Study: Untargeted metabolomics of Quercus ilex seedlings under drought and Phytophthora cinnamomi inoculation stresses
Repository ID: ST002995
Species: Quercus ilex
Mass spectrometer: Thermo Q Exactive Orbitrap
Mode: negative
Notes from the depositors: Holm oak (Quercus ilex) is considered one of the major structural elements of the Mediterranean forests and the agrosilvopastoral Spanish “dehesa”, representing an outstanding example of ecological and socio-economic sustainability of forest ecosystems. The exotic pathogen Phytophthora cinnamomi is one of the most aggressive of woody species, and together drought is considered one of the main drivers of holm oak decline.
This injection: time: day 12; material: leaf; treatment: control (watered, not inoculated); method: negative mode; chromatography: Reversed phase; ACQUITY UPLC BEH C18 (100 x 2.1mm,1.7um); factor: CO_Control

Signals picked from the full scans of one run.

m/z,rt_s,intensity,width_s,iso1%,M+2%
573.291,466,1.4e6,3,-,-
447.223,466,1.3e6,6,29,-
101.934,466,2.3e6,44,-,-
637.211,466,1.7e6,3,31,-
269.176,466,1.1e6,3,19,-
361.187,467,6.3e6,3,20,4
173.118,467,5.6e6,3,10,-
507.244,467,2.1e6,3,28,-
513.231,467,2.2e6,4,24,-
613.192,467,1.7e6,4,34,-
241.106,467,1.2e6,3,-,-
429.174,468,1.2e6,3,29,-
615.302,468,8.0e6,3,33,-
683.289,468,1.2e6,3,44,-
461.239,469,3.0e6,3,22,-
532.218,469,9.4e5,3,36,-
597.291,469,1.7e6,6,42,-
529.226,469,1.1e6,3,29,-
215.129,469,1.0e6,3,15,-
250.964,470,9.0e5,84,-,-
631.203,470,2.5e6,4,37,10
469.229,470,1.1e6,3,26,-
477.176,471,2.3e6,3,28,-
78.959,471,2.1e6,32,-,-
523.239,471,9.9e5,3,22,-
739.166,471,4.8e6,3,46,13
405.285,473,2.9e6,5,-,-
520.909,474,5.0e6,71,-,-
587.249,474,1.2e6,3,40,-
633.255,474,9.2e5,3,42,-
113.989,474,8.3e6,3,-,-
101.934,474,2.4e6,9,-,-
115.920,475,3.7e6,30,-,-
78.959,475,2.2e6,6,-,-
473.273,475,1.2e6,5,-,-
525.327,475,8.6e5,9,27,-
517.228,476,1.7e6,3,27,-
677.150,476,3.4e6,4,43,-
791.144,476,1.6e6,3,40,-
481.229,477,2.2e6,3,23,61
513.231,477,3.2e6,3,23,-
695.400,477,1.0e6,3,39,-
613.192,477,1.0e6,3,-,-
497.216,477,8.7e5,3,28,-
507.244,477,3.8e6,3,26,7
495.187,477,8.8e5,6,36,-
577.286,477,7.2e6,6,32,8
645.274,477,1.1e6,7,36,-
571.276,477,9.7e5,3,42,-
475.289,478,8.0e6,4,25,6
493.247,478,2.1e6,4,32,-
117.929,478,2.7e6,89,-,-
567.338,478,2.6e6,5,30,-
635.326,478,8.6e5,5,34,-
113.989,478,8.8e6,4,-,-
739.166,478,5.2e6,3,45,11
101.934,478,2.4e6,3,-,-
853.159,478,9.9e5,3,40,-
521.332,478,8.5e5,5,38,-
577.265,479,1.2e6,3,34,-
603.302,479,1.1e6,3,32,-
547.143,479,1.5e6,3,29,-
549.255,479,8.5e5,9,30,-
565.322,480,2.6e6,3,34,-
443.192,480,1.2e6,3,26,-
633.310,480,9.5e5,3,29,-
483.244,480,2.3e6,3,25,-
305.082,480,9.1e5,3,22,82
193.087,481,1.7e6,3,16,-
101.934,481,2.5e6,4,-,-
78.959,481,2.2e6,2,-,-
443.228,481,9.6e5,5,22,-
227.129,482,5.7e6,3,15,-
91.004,482,3.8e6,1,4,-
249.111,482,9.6e5,3,16,-
619.331,482,1.0e6,4,31,-
551.343,483,2.5e6,4,26,-
78.959,483,2.1e6,1,-,-
511.254,483,8.4e5,5,42,-
327.217,483,6.0e6,3,18,3
601.323,483,3.7e6,9,40,-
310.163,483,3.6e6,3,17,-
405.285,483,3.2e6,8,27,-
112.982,483,2.7e6,9,-,-
473.273,483,1.1e6,8,25,-
340.153,483,1.0e6,3,15,-
378.151,483,9.1e5,3,15,-
597.197,484,6.8e6,5,33,8
739.166,484,1.5e6,3,49,13
447.260,484,1.0e6,3,29,-
78.959,484,2.1e6,3,-,-
91.004,485,4.0e6,11,-,-
577.286,486,3.4e6,4,31,-
112.982,486,3.0e6,4,-,-
78.959,486,2.2e6,4,-,-
639.338,486,1.4e6,4,36,-
565.322,486,9.7e5,3,-,-
495.244,486,9.0e5,5,-,-
89.024,486,1.3e6,7,-,-
514.171,487,1.2e6,3,36,-
695.401,487,3.3e6,3,42,13
781.177,487,1.1e6,3,46,16
763.388,488,1.9e6,3,52,16
221.947,488,3.1e6,137,-,-
144.923,489,2.2e6,41,-,-
587.249,489,1.1e6,3,40,-
99.926,489,9.3e5,83,-,-
543.281,489,1.0e6,7,-,-
513.231,490,1.4e6,3,32,-
115.920,490,4.2e6,14,-,-
389.291,490,1.3e6,8,-,-
112.982,491,2.8e6,4,-,-
461.239,491,1.1e6,4,25,-
669.385,492,1.3e6,3,46,-
671.401,492,1.1e6,3,42,11
841.459,492,1.7e6,3,50,17
599.307,492,1.3e6,9,32,-
78.959,493,2.0e6,3,-,-
251.129,493,2.0e6,3,19,-
559.275,493,1.3e6,8,30,-
781.177,493,6.0e6,5,46,14
112.982,493,2.9e6,7,-,-
553.359,494,7.3e6,5,29,7
621.346,494,1.8e6,5,39,-
561.292,494,1.0e6,6,26,-
549.327,494,9.4e5,4,30,-
443.228,494,3.0e6,6,30,-
611.176,494,9.6e5,3,42,-
89.024,495,1.4e6,3,-,-
405.285,495,3.3e6,3,22,-
144.923,496,2.3e6,7,-,-
711.396,496,2.2e6,3,49,12
601.322,497,1.5e6,3,44,-
144.923,498,2.4e6,7,-,-
78.959,498,2.3e6,7,-,-
113.989,499,9.3e6,9,-,-
331.249,499,5.1e6,3,20,2
89.024,500,1.3e6,3,-,-
895.170,500,9.4e5,3,54,17
553.359,500,6.6e6,3,32,7
621.347,500,1.7e6,3,27,-
551.343,501,7.4e6,3,29,-
505.337,501,8.9e5,3,29,-
329.233,501,8.9e6,3,20,2
619.331,501,2.1e6,3,30,-
693.385,501,1.9e6,3,47,-
761.373,501,1.0e6,3,53,-
763.388,501,3.6e6,3,45,13
397.220,501,1.2e6,3,22,-
695.401,502,9.1e6,3,45,11
91.004,502,4.0e6,10,-,-
579.302,502,2.0e6,7,37,-
781.347,502,8.9e5,3,55,21
207.139,502,1.1e6,3,14,-
463.161,502,3.1e6,3,28,7
481.171,502,9.4e5,3,26,-
473.273,503,1.1e6,3,26,-
405.285,503,4.0e6,3,22,-
112.982,503,3.2e6,7,-,-
561.291,504,9.9e5,3,25,-
839.182,504,1.1e6,3,58,18
115.920,505,4.4e6,15,-,-
144.923,506,2.4e6,2,-,-
447.260,507,1.3e6,3,25,-
117.929,508,2.7e6,17,-,-
553.359,508,3.0e6,4,31,-
227.165,508,2.2e6,3,11,-
131.944,508,1.6e6,60,-,-
239.129,508,1.6e6,3,14,-
445.244,509,4.4e6,3,25,-
513.231,509,8.7e5,3,32,-
144.923,509,2.8e6,6,-,-
89.024,509,1.3e6,13,-,-
99.926,510,1.0e6,3,-,-
645.274,510,8.8e5,4,30,-
577.286,511,4.0e6,5,31,-
78.959,511,2.2e6,6,-,-
131.944,511,1.7e6,3,-,-
287.223,511,2.1e6,3,19,-
579.302,512,1.9e6,6,-,-
389.291,512,1.6e6,6,24,-
102.957,512,1.3e6,55,-,-
99.926,512,1.0e6,6,-,-
497.260,513,9.3e5,3,23,-
91.004,514,4.6e6,19,-,-
509.332,514,9.8e5,4,32,-
551.343,514,8.2e6,4,33,-
619.331,514,2.3e6,4,29,9
131.944,514,1.6e6,5,-,-
839.182,514,1.3e6,2,34,14
535.276,514,8.3e5,3,-,-
559.275,515,2.2e6,3,35,-
357.264,516,3.1e6,3,24,-
937.181,516,2.0e6,4,46,19
891.175,516,1.4e6,3,41,16
89.024,517,1.3e6,5,-,-
255.106,517,1.2e6,3,18,-
361.163,517,9.1e5,3,14,-
293.176,518,5.6e6,3,16,-
78.959,518,1.9e6,1,-,-
